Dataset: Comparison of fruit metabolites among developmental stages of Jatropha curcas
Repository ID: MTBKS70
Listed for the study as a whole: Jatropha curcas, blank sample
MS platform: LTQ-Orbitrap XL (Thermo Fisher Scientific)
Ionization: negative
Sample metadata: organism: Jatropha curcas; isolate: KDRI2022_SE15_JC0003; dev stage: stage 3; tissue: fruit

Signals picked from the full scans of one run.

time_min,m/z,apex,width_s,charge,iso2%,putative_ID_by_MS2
41.31,577.267,2.3e6,14,1,5,
41.31,476.277,1.3e6,14,1,-,
41.43,559.310,1.6e6,11,1,4,
41.43,161.045,1.3e6,69,-,-,
41.49,162.953,2.2e6,105,-,-,
41.76,293.211,1.5e6,11,1,-,
41.76,409.235,1.1e6,43,1,-,
41.79,179.056,5.9e6,7,-,-,
41.87,160.956,3.6e6,39,-,-,
41.93,179.056,6.1e6,14,-,-,
42.08,179.056,5.6e6,11,-,-,
42.08,160.956,3.5e6,9,-,-,
42.14,162.953,2.3e6,35,-,-,
42.40,485.274,8.3e5,12,1,-,
42.43,595.287,1.2e7,17,1,4,
42.55,160.956,3.4e6,18,-,-,
42.55,162.953,2.3e6,12,-,-,
42.66,161.045,1.0e6,90,-,-,
42.81,160.956,3.7e6,9,-,-,
42.93,160.956,3.7e6,9,-,-,
42.93,162.953,2.4e6,16,-,-,
43.02,485.274,9.0e5,11,1,-,
43.08,160.956,3.7e6,14,-,-,
43.11,162.953,2.4e6,35,-,-,
43.46,207.059,2.1e6,507,-,-,
43.49,160.956,3.8e6,30,-,-,
43.88,179.056,3.9e6,78,-,-,
43.93,160.956,3.8e6,21,-,-,
44.17,452.277,1.0e6,16,1,-,
44.29,749.531,1.5e6,488,1,-,
44.35,160.956,4.0e6,9,-,-,
44.35,162.953,2.5e6,50,-,-,
44.43,160.956,4.1e6,19,-,-,
44.43,162.953,2.5e6,14,-,-,
44.61,409.235,4.0e6,44,-,-,
44.70,410.238,8.1e5,41,1,-,
44.79,483.271,1.0e6,41,1,-,
44.82,160.956,4.1e6,42,-,-,
44.82,162.953,2.6e6,37,-,-,
44.82,435.250,1.9e6,42,-,-,
45.05,564.328,6.3e6,27,1,4,
45.55,179.056,2.0e6,16,-,-,
45.64,160.956,3.8e6,7,-,-,
45.64,179.056,2.0e6,61,-,-,
45.67,265.147,2.1e6,18,1,5,
45.73,160.956,3.7e6,19,-,-,
46.17,160.956,3.9e6,18,-,-,
46.23,162.953,2.4e6,9,-,-,
46.52,863.446,1.8e6,21,1,10,
46.52,780.328,1.8e6,28,1,8,
46.52,152.996,1.6e6,26,1,-,
46.55,431.219,1.9e7,26,1,2,
46.64,162.953,2.4e6,31,-,-,
46.96,160.956,4.2e6,31,-,-,
47.63,697.210,1.6e6,867,-,-,
47.87,160.956,4.0e6,64,-,-,
47.90,162.953,2.7e6,110,-,-,
48.22,160.956,3.6e6,9,-,-,
48.43,160.956,4.0e6,12,-,-,
48.75,162.953,2.5e6,18,-,-,
48.84,160.956,4.0e6,21,-,-,
49.14,160.956,4.2e6,64,-,-,
49.17,555.283,2.3e6,21,1,4,
49.55,309.173,1.3e6,16,1,-,
49.73,162.953,2.7e6,66,-,-,
50.35,218.962,6.0e6,1189,1,66,
50.35,160.956,5.2e6,43,1,61,C6H3Cl2O-
50.35,207.059,2.2e6,291,-,-,
50.38,687.576,6.3e6,18,1,3,
50.95,1179.430,9.6e5,610,-,-,
51.19,353.199,8.9e5,20,1,4,
51.22,160.956,3.9e6,22,-,-,
51.52,678.551,1.5e6,390,-,-,
51.55,679.544,1.3e6,390,1,-,
51.70,677.548,4.1e6,390,-,-,
51.70,751.566,2.1e6,392,-,-,
51.73,160.956,4.1e6,11,-,-,
51.73,1178.427,1.9e6,608,-,-,
52.13,160.956,3.8e6,13,-,-,
52.16,778.585,8.8e5,387,-,-,
52.19,162.953,2.5e6,22,-,-,
52.34,160.956,3.8e6,49,-,-,
52.67,162.953,2.5e6,38,-,-,
52.70,752.569,9.6e5,390,-,-,
53.16,160.956,3.7e6,25,-,-,
53.37,162.953,2.3e6,56,-,-,
54.13,160.956,3.7e6,44,-,-,
54.64,160.956,3.6e6,33,-,-,
54.64,990.680,3.2e6,414,1,20,
54.64,1064.698,1.4e6,399,-,-,
55.10,162.953,2.3e6,24,-,-,
55.37,162.953,2.3e6,29,-,-,
55.61,160.956,3.6e6,46,-,-,C6H3Cl2O-
56.46,1065.701,1.1e6,378,-,-,
56.52,160.956,3.6e6,11,-,-,
56.89,761.595,5.7e6,7,1,-,
56.89,861.540,2.6e6,355,1,57,
56.89,715.590,2.0e6,7,1,-,
56.89,935.559,1.3e6,331,1,75,
56.89,835.614,8.6e5,7,-,-,
